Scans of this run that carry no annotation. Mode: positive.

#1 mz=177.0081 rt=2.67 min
95.009:100 104.014:42 86.003:30 116.006:20 96.006:20 105.012:13 125.011:9 117.004:9 118.002:9 146.008:8 86.996:7 87.996:6 147.006:6 97.002:6 126.011:4 108.997:4 76.997:3 107.000:3 74.975:3 97.995:3 102.950:2 108.001:2 106.013:2 78.990:2 88.989:2 99.001:2 138.000:2 91.055:1

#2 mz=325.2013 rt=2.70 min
325.199:100 187.002:57 186.930:51 168.920:46 171.902:38 246.932:30 159.006:24 247.004:23 143.986:17 168.997:15 153.895:12 143.012:11 126.004:9 125.003:9 189.913:7 204.935:7 107.044:7 216.074:6 90.903:6 248.092:6 170.912:6 188.013:5 269.848:5 157.047:5 190.915:5 108.913:5 207.078:5 167.104:5

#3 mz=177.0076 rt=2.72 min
95.009:100 104.014:45 96.007:29 86.002:28 117.005:19 116.006:19 86.998:13 125.011:13 97.003:11 87.997:8 147.007:8 105.011:7 77.995:5 146.009:4 107.996:4 118.001:4 126.010:4 108.998:4 107.002:4 76.998:4 97.995:3 91.055:2 99.999:2 110.985:2 109.989:1 118.994:1 92.977:1 127.008:1

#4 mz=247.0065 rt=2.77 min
159.007:100 187.004:81 143.013:57 186.928:57 171.905:47 143.983:44 140.998:34 168.992:32 125.001:25 90.904:21 153.894:17 189.916:15 168.917:14 97.007:10 108.913:6 143.955:6 160.010:5 169.918:5 144.996:4 126.873:3 125.972:3 177.022:3 169.087:3 127.985:3 117.021:2 144.943:2 150.945:2 143.931:2

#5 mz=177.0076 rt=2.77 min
95.009:100 104.013:41 86.002:34 96.007:30 116.006:25 117.003:16 125.013:13 86.994:12 105.013:12 147.006:11 118.002:10 97.007:9 126.011:7 137.002:6 77.000:5 119.000:4 109.991:3 108.994:3 97.999:3 87.997:3 138.996:2 146.010:2 110.989:2 120.009:2 99.004:2 120.950:2 99.990:2 116.056:2

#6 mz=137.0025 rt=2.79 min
95.009:100 86.992:88 95.999:70 77.988:51 104.014:50 86.004:40 116.007:27 97.003:16 125.011:16 87.988:9 76.999:9 104.999:5 107.988:4 74.010:4 69.988:4 81.998:4 72.989:4 100.981:4 72.935:4 78.992:3 116.999:3 102.953:3 109.988:3 89.998:3 103.928:3 107.002:3 108.011:3 96.040:3

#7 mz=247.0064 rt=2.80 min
159.007:100 187.002:82 171.904:51 186.930:51 143.983:48 143.013:46 153.895:26 168.918:24 168.991:20 189.914:19 90.901:12 108.915:9 140.999:9 125.001:7 125.974:6 170.901:4 159.081:4 78.995:4 171.978:4 109.976:3 204.931:3 156.914:3 143.089:3 159.122:3 99.001:3 204.914:3 161.016:2 103.979:2

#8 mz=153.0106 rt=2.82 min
97.008:100 78.996:84 140.982:47 123.010:40 101.015:34 104.995:26 88.991:24 90.948:23 141.986:20 80.025:17 141.015:16 79.019:15 118.016:15 125.006:14 110.018:13 138.956:13 104.960:11 147.924:11 106.974:11 122.968:10 87.958:9 114.002:9 108.960:9 74.932:9 90.968:7

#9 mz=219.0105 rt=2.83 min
159.008:100 143.984:33 140.998:25 145.977:8 143.931:7 99.004:6 158.953:6 143.086:6 90.979:5 219.012:5 134.957:4 97.006:3 122.989:3 125.961:3 153.935:3 107.085:3 78.956:2 78.998:2 119.086:2 108.992:2 124.965:2 97.993:2 161.003:2 145.101:2 213.041:2 159.957:2 146.142:2

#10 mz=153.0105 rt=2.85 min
97.008:100 123.008:33 141.019:28 101.014:18 140.981:17 92.008:15 110.018:15 104.994:14 150.951:9 114.001:9 104.970:9 88.991:8 142.996:8 85.975:8 98.015:7 109.011:7 127.004:7 72.932:6 139.001:6 74.927:6 90.947:5 79.021:5 78.996:4

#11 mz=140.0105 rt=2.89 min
99.002:100 97.008:77 124.967:39 80.988:32 110.011:29 79.020:24 108.994:17 117.012:16 127.951:15 78.995:14 125.004:13 101.993:12 109.974:12 102.996:9 90.966:7 121.987:7 105.966:7 125.971:6 118.992:6 90.984:4

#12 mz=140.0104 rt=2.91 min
97.010:100 99.001:62 124.965:43 78.996:39 110.007:26 118.995:22 80.998:18 137.951:13 107.963:13 108.964:12 101.993:10 106.992:9 90.985:8 123.969:8 88.985:8 122.969:8 122.951:7 124.997:6 125.971:6 103.001:5

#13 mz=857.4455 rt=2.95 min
301.142:100 319.152:83 353.129:37 335.115:28 377.198:25 135.117:22 613.272:21 597.266:19 320.152:18 354.119:17 617.284:16 596.264:14 243.140:13 355.140:12 221.082:12 273.117:12 599.298:12 99.080:11 215.146:11 353.081:11 491.205:10 586.823:10 209.042:10 133.100:9 149.094:9 95.053:9 578.290:9 569.798:9

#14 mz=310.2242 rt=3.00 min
87.042:100 190.965:80 172.955:80 76.925:48 170.955:38 74.931:32 88.046:29 152.949:24 208.973:24 139.915:20 188.972:20 154.943:19 187.933:15 183.980:12 147.046:12 250.960:12 162.914:12 95.086:12 205.013:12 232.131:11 144.070:11 127.078:11 120.091:11 163.039:10 219.121:10 179.110:10 206.118:10 214.097:10

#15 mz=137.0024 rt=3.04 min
86.992:100 95.009:91 95.999:86 104.015:48 86.003:35 77.987:26 116.006:12 87.997:9 76.999:8 79.019:5 103.985:5 86.871:5 105.007:4 74.012:4 108.011:3 87.929:3 95.121:3 99.003:3 77.941:3 126.009:3 70.943:3 97.020:2 116.994:2 121.976:2 75.952:2 128.014:2 120.966:1 96.053:1

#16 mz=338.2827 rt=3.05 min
338.280:100 226.156:36 142.086:11 166.133:7 116.071:6 215.984:5 154.132:4 125.108:4 153.126:3 227.157:3 70.065:3 197.976:2 198.127:2 101.947:2 137.969:2 140.070:2 123.091:1 119.957:1 138.112:1 82.065:1 152.117:1 155.135:1 143.087:1 85.075:1 165.885:1 95.061:1 125.059:1 253.071:1

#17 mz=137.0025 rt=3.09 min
86.993:100 95.010:99 95.999:82 104.013:56 77.987:45 86.003:41 116.006:19 76.998:9 87.930:8 108.012:5 102.999:5 97.003:5 90.001:5 79.005:4 107.980:4 88.988:4 112.020:4 107.006:4 74.002:4 89.979:4 72.991:4 86.025:4 126.010:4 87.907:4 125.010:4 102.953:4 70.993:3 90.902:3

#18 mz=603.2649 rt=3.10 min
79.020:100 507.237:37 299.133:28 443.227:28 170.961:25 133.102:22 479.248:20 232.122:20 123.079:19 105.070:18 209.133:18 203.111:18 526.314:17 297.118:16 240.122:16 193.101:15 358.225:15 187.079:14 525.248:14 525.320:13 527.269:13 374.178:12 489.215:12 565.238:12 157.102:12 275.139:12 362.184:12 446.236:12

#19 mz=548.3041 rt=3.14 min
548.302:100 406.239:16 392.223:13 352.191:11 407.243:7 364.194:7 393.226:6 378.208:6 446.274:5 447.275:3 353.199:3 290.188:3 391.213:2 365.195:2 262.164:2 292.200:1 530.291:1 390.204:1 404.219:1 418.237:1 236.139:1 304.195:1 196.117:1 208.117:1 182.100:1 408.244:1 210.128:1 248.135:1

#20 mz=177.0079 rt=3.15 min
95.009:100 104.015:52 96.007:28 116.006:24 86.003:24 97.005:12 86.994:11 87.996:10 105.012:8 126.009:7 117.003:7 118.001:7 147.007:7 125.011:6 108.995:6 107.002:4 76.998:4 118.996:4 146.010:4 77.987:3 138.002:3 78.989:3 109.989:2 98.004:2 106.012:2 79.022:2 137.001:2 99.985:2

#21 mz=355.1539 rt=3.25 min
355.150:100 286.128:21 138.131:10 135.120:8 276.991:7 235.100:7 158.997:6 259.143:6 269.092:6 160.051:6 107.048:6 295.157:5 77.004:5 107.085:5 152.026:5 327.111:5 287.129:5 171.121:5 79.019:5 175.106:5 166.080:5 288.129:4 293.074:4 157.068:4 172.971:4 160.971:4 295.100:4 247.118:4

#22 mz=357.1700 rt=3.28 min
217.076:100 105.071:98 109.027:81 276.166:79 133.103:76 95.090:59 125.003:59 98.062:56 147.086:54 138.967:50 278.221:50 203.047:49 227.083:49 81.071:47 79.054:45 151.028:44 225.123:43 158.074:42 154.963:42 227.058:40 157.101:39 123.078:38 339.163:37 280.094:37 273.102:36 251.197:35 162.105:35 269.108:34

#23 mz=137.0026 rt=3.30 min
95.008:100 86.992:89 95.999:74 104.015:58 86.002:44 116.008:29 77.988:22 97.001:17 99.007:9 109.990:7 80.013:5 76.996:5 118.004:4 120.005:4 119.923:3 79.023:3 104.995:3 88.000:3 101.061:3 118.944:2 108.014:2 90.947:2 99.137:2

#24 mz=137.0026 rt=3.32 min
95.009:100 86.992:96 95.999:69 77.988:49 104.014:44 86.002:31 97.005:14 76.998:10 116.002:10 78.990:8 85.976:8 117.000:7 76.975:7 125.011:7 87.927:5 102.954:5 120.968:4 87.914:4 108.015:4 80.007:4 87.994:4 77.955:3 92.989:3 118.949:3 109.985:3 106.010:3 76.932:3 86.067:3

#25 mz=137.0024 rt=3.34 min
95.009:100 86.993:84 104.015:79 96.000:78 77.987:37 97.003:17 116.004:13 86.002:7 77.001:6 125.012:6 78.014:6 87.999:5 85.968:5 108.018:4 87.060:4 105.003:3 110.897:3 107.988:3 89.926:3 86.077:3 100.002:3 87.027:3 95.056:3 74.931:3 107.028:3 87.926:2 95.960:2 102.952:2

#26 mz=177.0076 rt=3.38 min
95.009:100 104.014:46 96.005:32 86.003:26 116.006:25 117.002:22 86.995:19 118.000:14 105.012:13 108.995:10 125.010:9 76.996:8 147.009:7 97.005:6 107.004:6 126.009:4 87.999:4 91.052:3 118.996:3 129.011:3 138.000:3 107.990:2 77.987:2 146.008:2 120.967:2 137.010:2 106.014:2 99.065:2

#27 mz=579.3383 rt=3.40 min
501.323:100 455.316:39 502.328:22 187.150:14 483.312:10 79.019:10 456.320:9 437.306:8 119.086:8 249.148:8 233.154:7 465.304:6 383.259:6 107.086:5 161.136:5 159.117:4 133.101:4 173.133:4 161.099:4 131.085:4 438.318:4 419.301:4 171.117:4 121.100:4 145.101:4 149.096:3 221.144:3 235.131:3

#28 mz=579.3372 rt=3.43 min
501.324:100 455.318:35 483.311:20 502.327:19 187.151:18 437.299:14 79.019:13 119.087:12 161.133:10 163.147:9 465.300:8 173.134:7 149.096:7 365.246:7 133.106:7 159.120:6 441.301:6 137.098:6 438.313:6 107.085:6 484.312:6 111.082:5 131.090:5 147.116:5 161.098:5 267.169:5 456.330:5 233.152:5

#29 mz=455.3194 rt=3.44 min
113.060:100 455.315:96 97.067:78 107.086:67 121.102:60 201.127:43 419.295:42 437.309:33 109.106:31 285.079:30 293.122:24 133.100:23 185.130:23 267.222:23 195.119:23 159.121:22 109.067:22 339.236:22 145.104:21 163.122:20 253.201:20 91.053:20 187.117:19 339.122:19 83.050:19 135.113:19 157.102:19 137.062:18

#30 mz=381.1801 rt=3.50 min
152.992:100 351.177:95 134.980:72 303.164:56 171.002:54 171.078:50 81.068:30 272.163:29 231.002:27 135.118:25 107.086:24 91.050:22 189.166:22 273.160:22 311.171:22 212.992:21 93.072:21 242.164:20 161.132:20 313.151:19 264.166:18 159.117:18 169.088:18 351.684:17 205.162:17 174.104:17 145.102:17 327.147:16

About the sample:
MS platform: Maxis II HD Bruker q-TOF
This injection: run type: standard
Project: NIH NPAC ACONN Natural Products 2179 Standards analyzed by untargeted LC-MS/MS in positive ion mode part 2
